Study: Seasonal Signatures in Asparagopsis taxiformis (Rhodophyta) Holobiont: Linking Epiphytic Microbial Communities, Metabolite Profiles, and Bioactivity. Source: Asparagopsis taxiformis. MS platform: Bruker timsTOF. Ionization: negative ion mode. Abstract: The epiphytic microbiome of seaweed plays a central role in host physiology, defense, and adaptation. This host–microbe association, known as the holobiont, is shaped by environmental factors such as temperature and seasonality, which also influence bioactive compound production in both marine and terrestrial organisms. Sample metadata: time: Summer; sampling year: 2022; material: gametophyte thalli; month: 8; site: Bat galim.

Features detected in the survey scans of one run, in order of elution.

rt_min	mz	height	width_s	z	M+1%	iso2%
6.45	290.7673	3.2e3	44	-	-	-
6.45	241.2178	2.1e3	25	-	-	-
6.45	270.9430	1.7e3	13	-	-	-
6.49	163.8969	1.5e3	10	-	-	-
6.50	296.7608	3.0e3	48	-	-	-
6.50	188.9055	2.6e3	11	-	-	-
6.52	226.8306	1.6e3	4	-	-	-
6.52	165.8944	1.4e3	9	-	-	-
6.54	226.8740	2.4e3	153	-	-	-
6.56	254.7500	2.5e3	17	-	-	-
6.56	328.7824	2.2e3	6	-	-	-
6.56	248.7562	2.1e3	17	-	-	-
6.58	142.9176	3.2e3	9	-	-	-
6.61	436.6905	3.3e3	6	-	-	-
6.61	450.7063	3.3e3	6	-	-	-
6.61	428.6978	2.6e3	6	-	-	-
6.63	431.1724	3.6e3	5	-	-	-
6.66	513.0788	3.5e3	8	-	-	-
6.66	385.1664	3.1e3	7	-	-	-
6.66	328.9226	2.4e3	14	-	-	-
6.68	586.5190	2.7e3	5	-	-	-
6.68	584.5210	2.1e3	5	-	-	-
6.70	424.6681	3.6e3	6	-	-	-
6.70	327.1822	3.1e3	5	-	-	-
6.70	162.9603	2.9e3	92	-	-	-
6.70	426.6656	2.0e3	5	-	-	-
6.70	214.8358	1.5e3	13	-	-	-
6.72	456.8349	1.9e3	31	-	-	-
6.72	394.8520	1.7e3	32	-	-	-
6.73	270.9430	1.6e3	62	-	-	-
6.77	188.9061	3.3e3	6	-	-	-
6.79	514.6826	3.0e3	5	-	-	-
6.80	510.6868	3.1e3	4	-	-	-
6.80	166.9577	1.8e3	82	-	-	-
6.82	258.8442	2.0e3	4	-	-	-
6.84	154.0634	2.6e3	5	-	-	-
6.84	204.9709	1.6e3	18	-	-	-
6.86	328.8808	1.8e3	33	-	-	-
6.86	310.9355	1.5e3	35	-	-	-
6.88	184.9685	1.2e3	16	-	-	-
6.89	457.1256	1.5e3	5	-	-	-
6.89	244.7872	1.3e3	12	-	-	-
6.91	351.1617	1.9e3	8	-	-	-
6.91	612.7977	1.8e3	29	-	-	-
6.91	376.9071	1.7e3	27	-	-	-
6.91	288.8881	1.3e3	22	-	-	-
6.93	244.9063	2.7e3	82	-	-	-
6.95	416.8423	2.5e3	58	-	-	-
6.97	164.8992	1.5e3	5	-	-	-
6.97	144.9649	1.3e3	21	-	-	-
6.99	350.8708	2.8e3	66	-	-	-
6.99	222.9155	1.9e3	51	-	-	-
6.99	214.8354	1.4e3	12	-	-	-
7.00	140.9784	3.4e3	80	-	-	-
7.00	506.8329	3.3e3	40	-	-	-
7.00	385.1783	2.2e3	4	-	-	-
7.02	274.1820	3.3e3	7	-	-	-
7.02	546.8261	1.9e3	31	-	-	-
7.04	310.8782	3.0e3	65	-	-	-
7.06	344.8284	3.0e3	5	-	-	-
7.06	352.8634	1.7e3	31	-	-	-
7.06	383.2080	1.6e3	9	-	-	-
7.07	353.2008	2.6e3	4	-	-	-
7.11	138.8753	2.3e3	27	-	-	-
7.11	292.8456	1.5e3	4	-	-	-
7.13	332.8384	1.9e3	4	-	-	-
7.13	118.9117	1.8e3	15	-	-	-
7.13	224.8759	1.8e3	13	-	-	-
7.13	398.8103	1.7e3	5	-	-	-
7.13	226.8738	1.5e3	4	-	-	-
7.16	471.1418	1.8e3	5	-	-	-
7.20	340.7234	2.5e3	6	-	-	-
7.20	338.7257	2.0e3	6	-	-	-
7.22	421.2268	3.5e3	5	-	-	-
7.22	235.1342	1.9e3	4	-	-	-
7.23	319.2317	2.0e3	11	-	-	-
7.25	330.8404	1.8e3	4	-	-	-
7.25	286.7404	1.5e3	12	-	-	-
7.27	258.8440	2.2e3	4	-	-	-
7.27	178.8443	2.0e3	6	-	-	-
7.27	398.8104	1.7e3	6	-	-	-
7.27	290.8480	1.6e3	5	-	-	-
7.27	180.8425	1.6e3	13	-	-	-
7.29	388.6690	3.1e3	8	-	-	-
7.34	297.2442	2.4e3	5	-	-	-
7.36	174.8412	2.9e3	24	-	-	-
7.36	144.9649	1.5e3	15	-	-	-
7.36	376.9075	1.4e3	11	-	-	-
7.38	181.0873	2.4e3	12	-	-	-
7.38	211.0979	2.3e3	15	-	-	-
7.38	383.2079	1.7e3	9	-	-	-
7.38	379.1928	1.5e3	8	-	-	-
7.40	485.1566	1.6e3	5	-	-	-
7.40	214.8355	1.5e3	6	-	-	-
7.40	546.8256	1.3e3	12	-	-	-
7.42	218.8314	1.3e3	8	-	-	-
7.49	337.2063	2.9e3	5	-	-	-
7.49	409.2653	1.3e3	10	-	-	-
7.50	158.8454	3.2e3	6	-	-	-
7.50	252.8334	2.8e3	4	-	-	-
